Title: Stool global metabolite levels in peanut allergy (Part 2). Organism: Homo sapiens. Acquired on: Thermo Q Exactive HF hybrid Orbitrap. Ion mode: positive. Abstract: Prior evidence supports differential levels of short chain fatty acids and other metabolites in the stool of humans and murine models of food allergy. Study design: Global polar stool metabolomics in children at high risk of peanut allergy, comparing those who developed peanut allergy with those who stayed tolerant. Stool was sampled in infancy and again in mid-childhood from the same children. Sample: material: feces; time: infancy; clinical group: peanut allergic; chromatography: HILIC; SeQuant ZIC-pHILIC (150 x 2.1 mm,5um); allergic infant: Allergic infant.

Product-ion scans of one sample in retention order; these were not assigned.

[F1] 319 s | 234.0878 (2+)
{add_peak(68.050, 22.6) add_peak(90.056, 54.5) add_peak(95.061, 64.2) add_peak(162.103, 100.0) add_peak(188.082, 12.9) add_peak(198.113, 21.5) add_peak(206.093, 26.8) add_peak(216.078, 11.8) add_peak(216.124, 24.8) add_peak(234.089, 29.3)}

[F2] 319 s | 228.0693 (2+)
{add_peak(58.996, 2.1) add_peak(61.012, 12.8) add_peak(70.066, 4.5) add_peak(87.027, 13.6) add_peak(133.032, 100.0) add_peak(182.100, 4.2) add_peak(210.095, 8.2) add_peak(228.068, 25.9)}

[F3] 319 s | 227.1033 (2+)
{add_peak(70.066, 66.5) add_peak(84.045, 27.0) add_peak(110.072, 7.7) add_peak(111.075, 9.0) add_peak(114.092, 6.3) add_peak(125.071, 7.3) add_peak(168.113, 6.0) add_peak(181.098, 37.7) add_peak(209.092, 100.0) add_peak(227.101, 18.2)}

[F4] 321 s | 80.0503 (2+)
{add_peak(53.040, 1.6) add_peak(80.050, 100.0)}

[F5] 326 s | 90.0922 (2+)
{add_peak(72.082, 100.0) add_peak(74.757, 11.9) add_peak(77.911, 10.2) add_peak(81.407, 11.0) add_peak(85.148, 14.5) add_peak(85.379, 10.0) add_peak(86.360, 11.7) add_peak(90.092, 58.7) add_peak(93.680, 10.8) add_peak(107.874, 10.7)}

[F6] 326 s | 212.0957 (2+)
{add_peak(58.066, 3.7) add_peak(70.066, 13.2) add_peak(72.082, 3.5) add_peak(123.011, 2.7) add_peak(125.071, 4.4) add_peak(138.103, 3.5) add_peak(166.098, 12.4) add_peak(194.081, 3.2) add_peak(195.077, 13.4) add_peak(212.097, 100.0)}

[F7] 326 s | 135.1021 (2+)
{add_peak(73.066, 74.0) add_peak(78.453, 18.1) add_peak(78.508, 19.1) add_peak(80.050, 61.5) add_peak(89.060, 18.7) add_peak(89.846, 19.5) add_peak(96.224, 17.2) add_peak(107.061, 100.0) add_peak(107.874, 16.4) add_peak(152.685, 21.8)}

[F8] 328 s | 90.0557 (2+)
{add_peak(72.081, 100.0) add_peak(77.941, 9.8) add_peak(78.141, 8.8) add_peak(78.215, 12.8) add_peak(81.645, 8.5) add_peak(85.485, 13.5) add_peak(85.491, 11.1) add_peak(85.522, 9.7) add_peak(93.824, 9.4) add_peak(96.224, 10.9)}

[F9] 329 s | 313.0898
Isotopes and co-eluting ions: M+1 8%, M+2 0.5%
{add_peak(140.017, 1.1) add_peak(208.043, 1.8) add_peak(313.090, 100.0)}

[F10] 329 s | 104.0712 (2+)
{add_peak(58.066, 100.0) add_peak(70.697, 6.3) add_peak(75.052, 6.7) add_peak(78.347, 7.3) add_peak(78.352, 6.6) add_peak(78.405, 6.5) add_peak(85.630, 8.8) add_peak(85.636, 6.8) add_peak(86.061, 41.8) add_peak(107.880, 6.9)}

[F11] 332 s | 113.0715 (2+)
{add_peak(68.050, 11.8) add_peak(95.061, 100.0) add_peak(113.071, 66.0)}

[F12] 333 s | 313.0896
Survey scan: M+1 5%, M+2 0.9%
{add_peak(140.017, 0.9) add_peak(166.031, 0.5) add_peak(208.044, 1.9) add_peak(313.089, 100.0)}
